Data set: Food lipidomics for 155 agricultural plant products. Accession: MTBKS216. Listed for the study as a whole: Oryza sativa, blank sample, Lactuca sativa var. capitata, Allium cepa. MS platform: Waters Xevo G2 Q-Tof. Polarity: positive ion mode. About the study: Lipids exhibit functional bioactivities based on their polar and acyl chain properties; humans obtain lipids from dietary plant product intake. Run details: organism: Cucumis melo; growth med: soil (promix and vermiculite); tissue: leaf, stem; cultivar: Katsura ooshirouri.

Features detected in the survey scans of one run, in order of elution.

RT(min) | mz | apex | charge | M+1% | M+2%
3.35 | 854.6033 | 5.4e2 | - | - | -
3.39 | 818.5607 | 1.3e3 | - | - | -
3.39 | 824.5385 | 7.5e2 | - | - | -
3.39 | 777.5241 | 3.7e2 | - | - | -
3.42 | 798.5653 | 1.3e3 | 1 | 51 | -
3.42 | 188.9567 | 7.3e2 | - | - | -
3.42 | 434.2966 | 5.3e2 | - | - | -
3.42 | 691.5026 | 4.9e2 | - | - | -
3.42 | 420.3043 | 4.6e2 | - | - | -
3.42 | 199.1682 | 4.1e2 | - | - | -
3.45 | 969.5533 | 1.3e3 | - | - | -
3.45 | 714.5011 | 1.1e3 | 1 | 34 | -
3.45 | 450.3445 | 6.5e2 | - | - | -
3.45 | 958.5657 | 4.6e2 | - | - | -
3.45 | 111.0940 | 4.0e2 | - | - | -
3.47 | 701.5310 | 1.5e3 | - | - | -
3.47 | 167.0368 | 7.6e2 | - | - | -
3.48 | 349.2485 | 9.0e2 | - | - | -
3.51 | 855.6231 | 8.4e2 | - | - | -
3.51 | 601.4295 | 5.0e2 | - | - | -
3.66 | 968.6328 | 1.0e3 | - | - | -
3.66 | 820.5569 | 8.3e2 | - | - | -
3.66 | 812.5886 | 7.8e2 | - | - | -
3.66 | 783.5427 | 7.7e2 | - | - | -
3.66 | 190.9593 | 5.5e2 | - | - | -
3.66 | 685.5423 | 3.7e2 | - | - | -
3.66 | 800.5657 | 3.3e2 | - | - | -
3.66 | 787.5583 | 3.2e2 | - | - | -
3.70 | 1488.0392 | 9.6e2 | - | - | -
3.73 | 1507.0193 | 9.1e2 | - | - | -
3.73 | 710.4742 | 7.1e2 | - | - | -
3.73 | 806.5250 | 6.2e2 | - | - | -
3.73 | 1461.9907 | 6.0e2 | - | - | -
3.73 | 813.5440 | 3.5e2 | - | - | -
3.84 | 1561.0879 | 8.0e2 | - | - | -
3.84 | 1463.0074 | 7.1e2 | - | - | -
3.84 | 828.5847 | 4.8e2 | - | - | -
3.88 | 780.4066 | 1.4e3 | - | - | -
3.88 | 599.4986 | 1.3e3 | - | - | -
3.88 | 712.5025 | 1.1e3 | - | - | -
3.88 | 1453.0304 | 9.8e2 | - | - | -
3.88 | 586.4401 | 9.7e2 | - | - | -
3.92 | 445.3649 | 1.5e3 | - | - | -
3.92 | 850.5929 | 1.3e3 | - | - | -
3.92 | 147.9300 | 8.9e2 | - | - | -
3.95 | 1487.0451 | 1.4e3 | - | - | -
3.95 | 1529.0651 | 1.2e3 | - | - | -
3.95 | 1463.0476 | 1.2e3 | - | - | -
3.95 | 1439.0364 | 8.8e2 | - | - | -
3.99 | 757.7033 | 8.2e2 | - | - | -
4.03 | 757.3906 | 1.0e3 | - | - | -
4.06 | 850.6105 | 6.3e2 | - | - | -
4.10 | 1419.0403 | 9.1e2 | - | - | -
4.13 | 826.5941 | 1.5e3 | - | - | -
4.13 | 827.5804 | 9.6e2 | - | - | -
4.17 | 729.5267 | 1.5e3 | - | - | -
4.17 | 1421.0288 | 1.2e3 | - | - | -
4.17 | 184.0752 | 8.8e2 | - | - | -
4.17 | 869.6432 | 8.7e2 | - | - | -
4.17 | 1541.1094 | 8.6e2 | - | - | -
4.20 | 758.7947 | 8.8e2 | - | - | -
4.24 | 758.7502 | 1.1e3 | - | - | -
4.24 | 1545.0963 | 7.5e2 | - | - | -
4.24 | 713.4897 | 5.9e2 | - | - | -
4.24 | 322.7708 | 5.8e2 | - | - | -
4.24 | 1450.0748 | 3.4e2 | - | - | -
4.28 | 1498.1013 | 1.1e3 | - | - | -
4.28 | 601.5250 | 9.2e2 | - | - | -
4.28 | 414.3026 | 8.1e2 | - | - | -
4.28 | 1458.0467 | 6.8e2 | - | - | -
4.28 | 1531.1096 | 3.7e2 | - | - | -
4.31 | 573.4913 | 3.8e2 | - | - | -
4.35 | 839.6029 | 4.8e2 | - | - | -
4.42 | 427.3734 | 8.5e2 | - | - | -
4.42 | 149.0232 | 4.2e2 | - | - | -
4.45 | 706.5429 | 1.4e3 | - | - | -
4.45 | 427.3844 | 6.3e2 | - | - | -
4.49 | 606.5109 | 1.3e3 | - | - | -
4.49 | 967.5742 | 1.0e3 | - | - | -
4.53 | 966.5867 | 9.3e2 | - | - | -
4.53 | 391.2789 | 8.9e2 | - | - | -
4.53 | 880.6874 | 5.8e2 | - | - | -
4.53 | 761.4407 | 5.1e2 | - | - | -
4.56 | 337.2769 | 9.4e2 | - | - | -
4.56 | 207.1614 | 3.2e2 | - | - | -
4.59 | 430.3694 | 8.8e2 | - | - | -
4.59 | 968.5624 | 8.6e2 | - | - | -
4.59 | 967.5536 | 8.4e2 | - | - | -
4.59 | 714.4905 | 4.0e2 | - | - | -
4.62 | 598.4846 | 5.4e2 | - | - | -
4.62 | 993.6239 | 4.6e2 | - | - | -
4.62 | 947.6032 | 4.1e2 | - | - | -
4.65 | 995.6536 | 5.9e2 | - | - | -
4.65 | 171.1504 | 5.6e2 | - | - | -
4.65 | 903.5596 | 5.6e2 | - | - | -
4.65 | 1546.1723 | 5.2e2 | - | - | -
4.68 | 391.2831 | 1.3e3 | - | - | -
4.68 | 190.9599 | 6.5e2 | - | - | -
4.68 | 818.6211 | 6.0e2 | - | - | -
4.68 | 445.3560 | 3.9e2 | - | - | -
4.70 | 572.4342 | 3.2e2 | - | - | -
4.72 | 715.5248 | 3.4e2 | - | - | -
4.74 | 688.4641 | 4.8e2 | - | - | -
4.78 | 919.5953 | 9.7e2 | - | - | -
4.78 | 910.6985 | 8.2e2 | - | - | -
4.78 | 712.4945 | 6.5e2 | - | - | -
4.78 | 585.4234 | 4.7e2 | - | - | -
4.78 | 691.5183 | 3.1e2 | - | - | -
4.81 | 714.5122 | 6.6e2 | - | - | -
4.81 | 886.5692 | 6.0e2 | - | - | -
4.81 | 806.5831 | 5.7e2 | - | - | -
4.84 | 750.6181 | 4.3e2 | - | - | -
4.84 | 427.3779 | 3.3e2 | - | - | -
4.88 | 648.5563 | 1.5e3 | - | - | -
4.88 | 778.6329 | 1.4e3 | - | - | -
4.88 | 779.5439 | 7.1e2 | - | - | -
4.88 | 845.6446 | 3.5e2 | - | - | -
4.92 | 662.5708 | 1.4e3 | - | - | -
4.92 | 815.6124 | 8.8e2 | - | - | -
4.92 | 586.4305 | 4.1e2 | - | - | -
4.92 | 705.5762 | 3.2e2 | - | - | -
4.92 | 207.1561 | 3.0e2 | - | - | -
4.94 | 610.1825 | 8.4e2 | - | - | -
4.94 | 746.5680 | 7.8e2 | - | - | -
4.94 | 749.6134 | 7.1e2 | - | - | -
4.94 | 567.4148 | 6.0e2 | - | - | -
4.94 | 748.5892 | 3.5e2 | - | - | -
4.96 | 783.5628 | 1.1e3 | - | - | -
4.96 | 949.5769 | 7.0e2 | - | - | -
4.96 | 869.5542 | 6.6e2 | - | - | -
4.96 | 128.1079 | 6.2e2 | - | - | -
4.96 | 763.5651 | 5.3e2 | - | - | -
4.96 | 585.5264 | 5.0e2 | - | - | -
4.96 | 905.5411 | 4.2e2 | - | - | -
4.96 | 114.0938 | 4.1e2 | - | - | -
4.96 | 716.5198 | 4.0e2 | - | - | -
4.96 | 392.2837 | 3.8e2 | - | - | -
4.96 | 129.1041 | 3.5e2 | - | - | -
4.98 | 800.6497 | 1.5e3 | - | - | -
4.98 | 170.1289 | 9.6e2 | - | - | -
4.98 | 780.6355 | 9.2e2 | - | - | -
4.98 | 188.9579 | 9.0e2 | - | - | -
4.98 | 661.5487 | 7.6e2 | - | - | -
4.98 | 842.6744 | 6.8e2 | - | - | -
4.98 | 896.6565 | 6.4e2 | - | - | -
4.98 | 147.9343 | 6.2e2 | - | - | -
4.98 | 690.5046 | 6.0e2 | - | - | -
4.98 | 925.7184 | 4.7e2 | - | - | -
4.99 | 906.5253 | 7.0e2 | - | - | -
4.99 | 764.6043 | 5.9e2 | - | - | -
4.99 | 689.4919 | 3.9e2 | - | - | -
4.99 | 142.1231 | 3.5e2 | - | - | -
5.00 | 149.0246 | 7.8e2 | - | - | -
5.00 | 887.5547 | 7.4e2 | - | - | -
5.00 | 714.4974 | 6.6e2 | - | - | -
5.00 | 712.4763 | 4.5e2 | - | - | -
5.00 | 747.5995 | 4.0e2 | - | - | -
5.00 | 846.6648 | 3.4e2 | - | - | -
5.01 | 826.6389 | 1.5e3 | - | - | -
5.01 | 998.7145 | 1.2e3 | 1 | 64 | -
5.01 | 924.7059 | 1.0e3 | - | - | -
5.01 | 111.0924 | 8.7e2 | - | - | -
5.01 | 925.6953 | 5.7e2 | 1 | 56 | -
5.02 | 207.1632 | 5.0e2 | - | - | -
5.02 | 834.5973 | 3.8e2 | - | - | -
5.02 | 391.2833 | 1.2e3 | - | - | -
5.02 | 776.6183 | 6.1e2 | - | - | -
5.02 | 183.1487 | 5.5e2 | - | - | -
5.03 | 1015.7400 | 6.7e2 | 1 | 71 | -
5.03 | 710.4796 | 5.3e2 | - | - | -
5.03 | 155.1167 | 5.2e2 | - | - | -
5.04 | 668.6184 | 1.1e3 | - | - | -
5.04 | 169.1346 | 9.2e2 | - | - | -
5.04 | 147.9314 | 9.2e2 | - | - | -
5.04 | 791.6170 | 5.5e2 | - | - | -
5.04 | 844.5717 | 5.4e2 | - | - | -
5.04 | 469.4072 | 5.0e2 | - | - | -
5.04 | 763.6245 | 4.2e2 | - | - | -
5.04 | 794.5615 | 3.9e2 | - | - | -
5.04 | 828.6429 | 3.4e2 | - | - | -
5.04 | 410.3905 | 3.3e2 | - | - | -
5.06 | 1016.7317 | 1.2e3 | - | - | -
5.06 | 856.6083 | 8.4e2 | - | - | -
5.06 | 714.5097 | 6.0e2 | - | - | -
5.06 | 499.4686 | 5.9e2 | - | - | -
5.06 | 667.5633 | 4.6e2 | - | - | -
5.06 | 125.1053 | 3.7e2 | - | - | -
5.06 | 816.6260 | 3.0e2 | - | - | -
5.09 | 810.5862 | 7.6e2 | - | - | -
5.09 | 774.5446 | 7.2e2 | - | - | -
5.09 | 844.6266 | 4.5e2 | - | - | -
5.09 | 668.5840 | 4.3e2 | - | - | -
5.09 | 151.1269 | 3.5e2 | - | - | -
5.12 | 625.5564 | 1.3e3 | - | - | -
5.12 | 599.4397 | 5.8e2 | - | - | -
5.12 | 716.5117 | 4.3e2 | - | - | -
5.14 | 781.5449 | 9.6e2 | - | - | -
5.14 | 924.5283 | 7.7e2 | - | - | -
5.16 | 679.6156 | 1.4e3 | - | - | -
5.16 | 844.6024 | 1.2e3 | - | - | -
